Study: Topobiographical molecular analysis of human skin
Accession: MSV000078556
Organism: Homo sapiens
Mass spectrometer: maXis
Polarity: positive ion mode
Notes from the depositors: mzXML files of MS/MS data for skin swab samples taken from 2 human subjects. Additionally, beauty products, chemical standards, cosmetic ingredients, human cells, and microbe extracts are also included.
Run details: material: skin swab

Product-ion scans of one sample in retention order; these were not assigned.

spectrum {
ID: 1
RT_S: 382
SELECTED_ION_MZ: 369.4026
107.051 (64)
121.064 (76)
135.114 (114)
149.090 (62)
169.102 (70)
227.012 (64)
227.127 (360)
228.131 (97)
324.325 (999)
325.326 (296)
327.200 (111)
345.208 (158)
354.308 (79)
357.190 (73)
}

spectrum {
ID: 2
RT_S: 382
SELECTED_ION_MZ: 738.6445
100.116 (436)
116.106 (585)
204.162 (540)
255.230 (769)
256.230 (448)
292.210 (861)
310.341 (367)
324.363 (999)
428.409 (344)
468.312 (608)
472.431 (367)
727.438 (655)
735.958 (436)
736.475 (436)
}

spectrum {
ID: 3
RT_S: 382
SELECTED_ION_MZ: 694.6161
133.087 (999)
135.079 (316)
141.111 (278)
146.102 (291)
167.071 (379)
177.108 (278)
248.182 (733)
255.233 (443)
267.152 (291)
292.211 (417)
324.360 (342)
326.360 (316)
366.379 (354)
692.441 (367)
}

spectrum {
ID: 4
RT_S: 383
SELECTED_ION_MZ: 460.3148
147.076 (116)
363.309 (999)
364.317 (157)
365.316 (130)
380.334 (547)
381.338 (188)
386.744 (181)
389.215 (120)
422.157 (116)
441.324 (284)
449.811 (257)
452.789 (133)
457.347 (120)
458.354 (150)
}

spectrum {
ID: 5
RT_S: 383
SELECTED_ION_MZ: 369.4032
104.057 (75)
111.117 (75)
133.086 (196)
165.092 (271)
201.042 (82)
227.126 (999)
228.132 (304)
240.072 (95)
277.215 (78)
324.327 (402)
325.325 (118)
328.199 (124)
367.142 (91)
367.367 (88)
}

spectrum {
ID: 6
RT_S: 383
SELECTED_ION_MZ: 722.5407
92.072 (340)
117.071 (287)
129.073 (298)
133.088 (627)
177.096 (627)
191.145 (340)
291.232 (361)
365.133 (563)
377.201 (563)
401.220 (330)
577.293 (298)
641.344 (308)
705.482 (999)
706.481 (553)
}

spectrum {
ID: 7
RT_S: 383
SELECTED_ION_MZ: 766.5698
133.086 (826)
177.112 (419)
247.206 (358)
255.233 (395)
299.060 (333)
313.217 (333)
335.263 (370)
685.377 (678)
706.477 (345)
731.476 (358)
749.510 (888)
750.501 (999)
751.516 (345)
763.474 (333)
}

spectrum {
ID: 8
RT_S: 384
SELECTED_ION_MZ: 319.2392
135.111 (605)
182.982 (696)
194.194 (605)
219.140 (999)
250.132 (575)
258.243 (696)
259.116 (605)
282.303 (605)
303.227 (848)
}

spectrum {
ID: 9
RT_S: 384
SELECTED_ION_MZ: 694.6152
116.106 (447)
135.081 (388)
147.116 (417)
255.229 (984)
256.238 (403)
324.364 (999)
325.364 (417)
326.367 (417)
336.232 (552)
379.151 (582)
476.159 (388)
677.437 (492)
682.963 (417)
692.468 (432)
}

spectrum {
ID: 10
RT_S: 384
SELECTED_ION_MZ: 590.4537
121.065 (192)
133.084 (138)
135.080 (115)
177.114 (169)
221.136 (265)
230.152 (135)
247.203 (127)
273.155 (169)
335.254 (131)
447.263 (215)
573.399 (999)
574.403 (304)
580.936 (142)
581.932 (123)
}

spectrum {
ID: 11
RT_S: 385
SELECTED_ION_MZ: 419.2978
99.044 (383)
105.036 (666)
129.054 (350)
135.086 (333)
139.108 (333)
147.063 (383)
163.072 (999)
293.233 (366)
371.301 (483)
393.719 (366)
400.287 (383)
403.335 (500)
417.243 (383)
417.371 (399)
}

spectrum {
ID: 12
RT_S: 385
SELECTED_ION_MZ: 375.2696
109.099 (196)
163.072 (455)
177.092 (999)
190.988 (214)
209.121 (223)
221.152 (303)
267.279 (223)
292.828 (196)
331.694 (241)
337.217 (196)
340.665 (196)
372.344 (321)
372.720 (232)
373.357 (259)
}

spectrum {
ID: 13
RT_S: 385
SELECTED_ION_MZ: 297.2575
109.101 (142)
121.101 (165)
135.117 (176)
153.128 (750)
161.097 (306)
167.106 (151)
183.139 (177)
233.227 (342)
251.238 (333)
257.247 (296)
261.219 (223)
262.222 (131)
279.230 (999)
280.235 (208)
}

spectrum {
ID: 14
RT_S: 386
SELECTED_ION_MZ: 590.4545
107.084 (130)
121.063 (153)
133.088 (210)
177.112 (236)
265.166 (120)
273.224 (143)
291.235 (190)
335.261 (260)
447.259 (280)
529.370 (186)
573.400 (999)
574.402 (446)
575.410 (160)
581.439 (123)
}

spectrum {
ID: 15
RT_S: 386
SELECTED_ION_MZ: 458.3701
121.065 (82)
133.084 (136)
177.114 (128)
195.121 (76)
209.117 (90)
273.264 (88)
291.244 (155)
315.179 (999)
316.181 (222)
363.310 (143)
397.294 (90)
441.322 (688)
442.324 (155)
455.183 (80)
}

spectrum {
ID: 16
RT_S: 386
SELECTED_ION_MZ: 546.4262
133.086 (169)
165.091 (66)
177.112 (142)
221.141 (84)
265.164 (73)
291.231 (137)
292.234 (66)
335.260 (61)
359.201 (61)
403.233 (259)
485.352 (168)
529.372 (999)
530.379 (374)
531.382 (66)
}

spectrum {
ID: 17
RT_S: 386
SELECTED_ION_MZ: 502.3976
165.090 (96)
177.115 (145)
210.119 (81)
247.206 (92)
271.146 (79)
291.232 (130)
315.182 (193)
359.206 (464)
360.210 (83)
441.320 (88)
442.340 (87)
485.346 (999)
486.348 (242)
487.349 (81)
}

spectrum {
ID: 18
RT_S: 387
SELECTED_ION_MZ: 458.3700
121.064 (60)
133.088 (199)
165.091 (145)
177.112 (102)
209.117 (79)
271.154 (111)
291.229 (58)
315.179 (999)
316.185 (138)
369.150 (60)
440.303 (58)
441.320 (718)
442.323 (187)
443.327 (60)
}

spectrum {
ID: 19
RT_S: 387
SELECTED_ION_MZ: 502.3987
133.087 (74)
165.092 (62)
177.112 (110)
209.118 (61)
221.137 (63)
247.206 (53)
291.232 (104)
315.181 (79)
359.206 (527)
360.211 (107)
407.336 (116)
441.319 (178)
485.347 (999)
486.350 (244)
}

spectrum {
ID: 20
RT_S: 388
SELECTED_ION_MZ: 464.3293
105.073 (159)
121.106 (166)
127.042 (196)
128.047 (135)
155.097 (159)
156.076 (147)
177.114 (153)
252.881 (141)
333.089 (264)
362.720 (141)
377.196 (478)
412.317 (147)
445.234 (196)
462.284 (999)
}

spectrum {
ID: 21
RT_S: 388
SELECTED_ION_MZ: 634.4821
101.007 (210)
133.085 (289)
135.079 (315)
199.076 (272)
221.136 (298)
326.269 (307)
337.101 (272)
381.841 (219)
504.820 (219)
556.244 (219)
616.386 (237)
617.431 (999)
618.426 (280)
631.918 (237)
}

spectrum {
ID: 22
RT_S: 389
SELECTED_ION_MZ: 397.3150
121.065 (158)
133.088 (181)
147.080 (57)
165.091 (220)
166.093 (52)
177.114 (162)
209.116 (185)
227.131 (69)
247.202 (56)
270.133 (52)
271.154 (999)
272.158 (212)
273.157 (64)
291.229 (51)
}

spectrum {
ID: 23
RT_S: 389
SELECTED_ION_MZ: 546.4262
121.064 (135)
177.113 (129)
221.136 (141)
291.233 (302)
335.257 (162)
403.232 (422)
404.235 (132)
485.353 (203)
486.354 (174)
528.344 (132)
529.375 (999)
530.375 (314)
531.379 (156)
537.407 (132)
}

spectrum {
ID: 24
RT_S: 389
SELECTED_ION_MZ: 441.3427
107.084 (128)
121.066 (182)
133.086 (496)
165.091 (414)
177.113 (200)
180.978 (139)
198.992 (446)
220.973 (200)
247.210 (136)
271.154 (171)
291.233 (342)
315.182 (999)
316.184 (278)
421.360 (168)
}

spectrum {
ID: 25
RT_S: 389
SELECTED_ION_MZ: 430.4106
127.146 (119)
167.083 (130)
189.051 (119)
191.073 (119)
227.198 (130)
235.120 (119)
285.136 (165)
311.294 (999)
312.296 (454)
313.298 (204)
325.330 (182)
327.244 (136)
329.182 (125)
351.252 (119)
}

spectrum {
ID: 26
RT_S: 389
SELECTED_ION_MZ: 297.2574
109.100 (292)
121.101 (364)
135.117 (330)
137.131 (187)
149.132 (292)
151.147 (158)
163.149 (193)
167.142 (437)
233.226 (999)
234.232 (292)
243.208 (246)
257.248 (236)
261.219 (533)
279.231 (195)
}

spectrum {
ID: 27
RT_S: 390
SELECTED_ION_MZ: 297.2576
121.102 (184)
135.116 (312)
137.132 (298)
153.094 (202)
167.105 (228)
167.140 (333)
168.147 (161)
177.160 (152)
233.225 (999)
234.231 (219)
257.248 (532)
258.250 (178)
261.220 (353)
279.230 (315)
}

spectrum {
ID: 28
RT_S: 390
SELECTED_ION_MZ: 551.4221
102.069 (318)
133.086 (760)
177.113 (670)
377.215 (443)
459.287 (488)
473.351 (534)
539.500 (409)
540.010 (477)
542.882 (953)
543.385 (851)
543.886 (999)
544.374 (431)
545.363 (431)
549.887 (931)
}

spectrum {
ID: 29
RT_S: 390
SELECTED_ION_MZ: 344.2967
105.034 (368)
106.050 (250)
107.043 (86)
108.055 (70)
118.075 (73)
135.079 (60)
163.074 (999)
164.079 (114)
217.196 (63)
239.237 (124)
282.189 (70)
297.233 (67)
324.674 (79)
325.262 (63)
}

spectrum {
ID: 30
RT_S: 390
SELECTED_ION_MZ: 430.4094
124.080 (101)
132.099 (101)
133.088 (105)
137.134 (113)
146.099 (97)
177.112 (97)
195.118 (101)
267.071 (93)
311.294 (999)
312.298 (146)
330.720 (113)
411.357 (133)
428.262 (125)
428.378 (295)
}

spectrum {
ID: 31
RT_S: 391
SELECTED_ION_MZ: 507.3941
133.086 (107)
221.137 (83)
243.152 (60)
406.250 (105)
414.760 (129)
415.262 (70)
415.764 (63)
429.318 (183)
498.858 (999)
499.358 (372)
499.862 (151)
501.332 (264)
501.834 (153)
505.863 (184)
}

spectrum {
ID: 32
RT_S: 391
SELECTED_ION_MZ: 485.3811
131.072 (70)
133.086 (121)
384.242 (105)
392.746 (114)
395.228 (73)
445.227 (93)
465.378 (94)
476.843 (999)
477.344 (664)
477.846 (174)
479.321 (332)
479.822 (134)
482.406 (107)
483.847 (83)
}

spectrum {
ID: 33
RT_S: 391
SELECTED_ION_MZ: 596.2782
105.033 (390)
149.059 (968)
163.075 (999)
164.081 (155)
173.088 (99)
177.118 (118)
193.085 (300)
221.116 (291)
341.101 (473)
342.102 (167)
369.131 (148)
399.142 (161)
415.254 (155)
556.912 (96)
}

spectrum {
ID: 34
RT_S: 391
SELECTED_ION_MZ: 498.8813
177.110 (763)
213.222 (415)
221.140 (516)
243.152 (415)
300.192 (449)
309.197 (426)
403.206 (415)
415.254 (415)
417.239 (629)
485.340 (483)
487.300 (460)
487.330 (472)
492.879 (426)
497.317 (999)
}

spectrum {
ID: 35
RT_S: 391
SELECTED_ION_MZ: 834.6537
128.071 (461)
154.096 (461)
184.070 (672)
197.111 (423)
241.955 (461)
251.186 (442)
262.055 (461)
267.282 (442)
310.191 (442)
817.601 (768)
818.596 (500)
827.754 (461)
832.537 (442)
832.583 (999)
}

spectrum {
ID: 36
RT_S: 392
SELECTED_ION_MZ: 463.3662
133.086 (180)
177.113 (92)
243.155 (85)
362.223 (155)
370.734 (104)
371.234 (68)
373.214 (130)
454.831 (999)
455.330 (618)
455.833 (134)
457.306 (557)
457.812 (213)
458.303 (78)
461.837 (92)
}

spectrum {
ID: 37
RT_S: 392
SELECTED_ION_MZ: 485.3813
133.087 (157)
221.139 (123)
384.238 (139)
392.746 (150)
454.836 (146)
465.378 (175)
476.843 (999)
477.344 (405)
477.847 (269)
479.319 (414)
479.823 (202)
482.405 (253)
483.301 (123)
483.851 (246)
}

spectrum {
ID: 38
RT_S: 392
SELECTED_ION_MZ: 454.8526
133.084 (999)
177.112 (731)
199.122 (720)
210.117 (473)
221.138 (473)
265.163 (441)
295.690 (451)
362.222 (988)
362.723 (655)
370.743 (408)
440.295 (419)
441.319 (569)
446.314 (666)
453.288 (816)
}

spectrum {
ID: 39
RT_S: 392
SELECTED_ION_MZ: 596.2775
105.033 (528)
133.086 (94)
149.059 (722)
163.074 (999)
164.079 (214)
177.113 (127)
193.086 (337)
221.117 (350)
222.122 (74)
341.100 (462)
342.103 (154)
399.142 (74)
415.252 (149)
580.227 (74)
}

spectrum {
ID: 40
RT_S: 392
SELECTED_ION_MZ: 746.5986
109.099 (98)
177.111 (127)
185.129 (110)
221.139 (102)
227.125 (136)
283.261 (187)
315.282 (149)
351.251 (106)
441.273 (110)
483.370 (999)
484.368 (485)
725.396 (127)
729.542 (221)
730.529 (157)
}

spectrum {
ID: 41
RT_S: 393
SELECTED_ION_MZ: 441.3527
133.086 (161)
177.114 (146)
257.250 (118)
340.208 (198)
348.724 (169)
351.201 (124)
351.704 (87)
432.816 (999)
433.318 (650)
433.819 (167)
435.295 (680)
435.797 (274)
436.294 (101)
439.188 (90)
}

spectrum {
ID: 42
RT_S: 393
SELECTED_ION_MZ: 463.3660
133.086 (161)
177.113 (145)
337.163 (161)
362.226 (132)
370.735 (142)
371.235 (209)
425.331 (110)
454.831 (999)
455.334 (367)
457.310 (219)
457.810 (164)
460.347 (135)
461.282 (116)
461.836 (209)
}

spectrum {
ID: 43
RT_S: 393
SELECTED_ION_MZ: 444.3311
133.083 (226)
177.112 (166)
210.112 (190)
221.136 (199)
351.201 (220)
429.318 (159)
432.819 (569)
433.320 (638)
433.819 (232)
435.293 (999)
435.795 (548)
436.298 (283)
441.326 (403)
442.328 (172)
}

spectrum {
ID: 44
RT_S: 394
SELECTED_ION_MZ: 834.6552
131.070 (396)
132.071 (381)
133.092 (603)
265.165 (412)
266.169 (396)
334.222 (444)
434.778 (365)
807.979 (539)
816.768 (365)
817.588 (999)
818.600 (936)
819.526 (396)
832.411 (476)
832.588 (365)
}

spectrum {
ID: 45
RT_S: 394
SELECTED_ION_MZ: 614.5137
144.078 (138)
221.138 (134)
265.163 (209)
315.287 (205)
409.307 (121)
415.259 (230)
487.742 (105)
521.587 (117)
524.839 (146)
553.441 (125)
595.429 (171)
597.456 (999)
598.458 (360)
611.386 (121)
}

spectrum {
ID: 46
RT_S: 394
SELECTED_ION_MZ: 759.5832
133.085 (999)
163.073 (366)
177.113 (526)
213.226 (339)
221.140 (642)
239.149 (357)
257.245 (500)
301.273 (606)
309.189 (437)
345.298 (446)
397.246 (312)
483.374 (312)
529.314 (303)
591.356 (294)
}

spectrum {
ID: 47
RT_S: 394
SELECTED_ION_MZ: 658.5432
133.084 (221)
177.108 (192)
195.123 (134)
221.139 (158)
288.142 (125)
309.193 (144)
310.271 (125)
315.286 (144)
459.285 (134)
482.374 (134)
483.391 (183)
500.389 (192)
641.479 (999)
642.494 (139)
}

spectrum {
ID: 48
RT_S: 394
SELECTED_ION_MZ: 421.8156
133.089 (111)
163.077 (137)
177.110 (282)
239.148 (238)
301.270 (115)
318.192 (208)
329.188 (167)
407.334 (134)
410.802 (305)
413.281 (498)
413.784 (193)
414.286 (175)
419.276 (999)
420.279 (412)
}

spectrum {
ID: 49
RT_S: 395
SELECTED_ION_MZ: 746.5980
133.086 (360)
165.098 (161)
177.111 (323)
207.125 (174)
239.143 (161)
283.202 (168)
315.291 (168)
353.214 (186)
365.135 (168)
375.249 (254)
729.537 (999)
730.539 (583)
731.534 (186)
744.538 (304)
}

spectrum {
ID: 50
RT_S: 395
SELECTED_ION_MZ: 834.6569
133.083 (642)
143.085 (428)
147.043 (428)
161.091 (500)
220.133 (464)
369.200 (446)
399.237 (446)
543.429 (428)
676.896 (446)
817.590 (928)
818.576 (624)
819.587 (446)
832.463 (428)
832.599 (999)
}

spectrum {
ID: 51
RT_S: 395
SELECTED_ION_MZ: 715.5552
133.086 (999)
177.112 (835)
213.220 (243)
221.139 (516)
257.248 (600)
265.164 (293)
301.273 (372)
302.277 (205)
309.187 (361)
311.207 (205)
345.297 (277)
353.219 (372)
397.249 (201)
547.336 (293)
}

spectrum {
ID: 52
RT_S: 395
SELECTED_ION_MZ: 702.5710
119.091 (137)
124.082 (147)
133.085 (352)
177.111 (157)
196.997 (132)
221.136 (181)
271.258 (210)
300.192 (127)
338.105 (152)
447.115 (132)
503.307 (157)
504.318 (250)
685.507 (999)
686.515 (406)
}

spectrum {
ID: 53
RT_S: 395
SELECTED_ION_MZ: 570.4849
133.086 (118)
143.009 (67)
177.112 (180)
183.215 (72)
199.143 (67)
221.139 (205)
265.164 (69)
285.328 (69)
315.292 (86)
371.227 (227)
553.431 (999)
554.438 (266)
568.442 (84)
568.859 (104)
}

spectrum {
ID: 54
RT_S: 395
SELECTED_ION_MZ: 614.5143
133.087 (149)
151.038 (130)
177.092 (211)
177.111 (327)
195.057 (192)
221.139 (221)
233.069 (173)
309.188 (159)
415.255 (259)
533.339 (235)
582.353 (144)
597.456 (999)
598.462 (360)
599.449 (139)
}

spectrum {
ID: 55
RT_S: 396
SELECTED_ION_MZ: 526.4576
133.087 (191)
177.111 (179)
221.139 (205)
223.157 (75)
243.152 (130)
265.168 (75)
315.288 (147)
327.202 (224)
328.208 (75)
428.276 (82)
508.372 (75)
509.405 (999)
510.406 (317)
511.412 (93)
}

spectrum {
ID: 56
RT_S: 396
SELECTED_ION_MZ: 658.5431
107.090 (116)
133.084 (194)
177.108 (103)
178.126 (112)
199.124 (108)
221.141 (202)
254.144 (116)
265.167 (103)
283.156 (103)
315.285 (138)
459.273 (362)
561.399 (310)
641.483 (999)
642.490 (332)
}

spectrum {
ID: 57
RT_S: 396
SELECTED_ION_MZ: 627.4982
113.134 (161)
117.091 (242)
133.086 (999)
135.101 (178)
161.117 (156)
169.196 (295)
177.112 (980)
213.222 (292)
221.139 (609)
257.247 (893)
265.165 (170)
301.273 (465)
441.271 (186)
459.279 (331)
}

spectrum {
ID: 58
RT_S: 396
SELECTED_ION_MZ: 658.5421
123.114 (82)
133.085 (321)
177.112 (278)
221.139 (250)
265.164 (124)
283.261 (98)
309.192 (107)
315.292 (98)
459.281 (155)
543.386 (118)
561.397 (692)
562.400 (169)
641.480 (999)
642.484 (535)
}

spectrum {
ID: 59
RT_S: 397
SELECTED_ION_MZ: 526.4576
133.085 (452)
177.113 (232)
205.147 (125)
239.151 (95)
265.164 (137)
271.259 (110)
315.291 (95)
327.202 (354)
327.716 (95)
501.213 (86)
503.298 (110)
509.404 (999)
510.406 (369)
511.409 (166)
}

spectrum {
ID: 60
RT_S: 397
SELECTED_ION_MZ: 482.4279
133.085 (403)
177.112 (366)
188.095 (108)
221.136 (203)
243.153 (106)
265.163 (119)
271.264 (141)
283.175 (512)
284.180 (106)
384.240 (171)
384.737 (108)
421.355 (108)
465.379 (999)
466.377 (425)
}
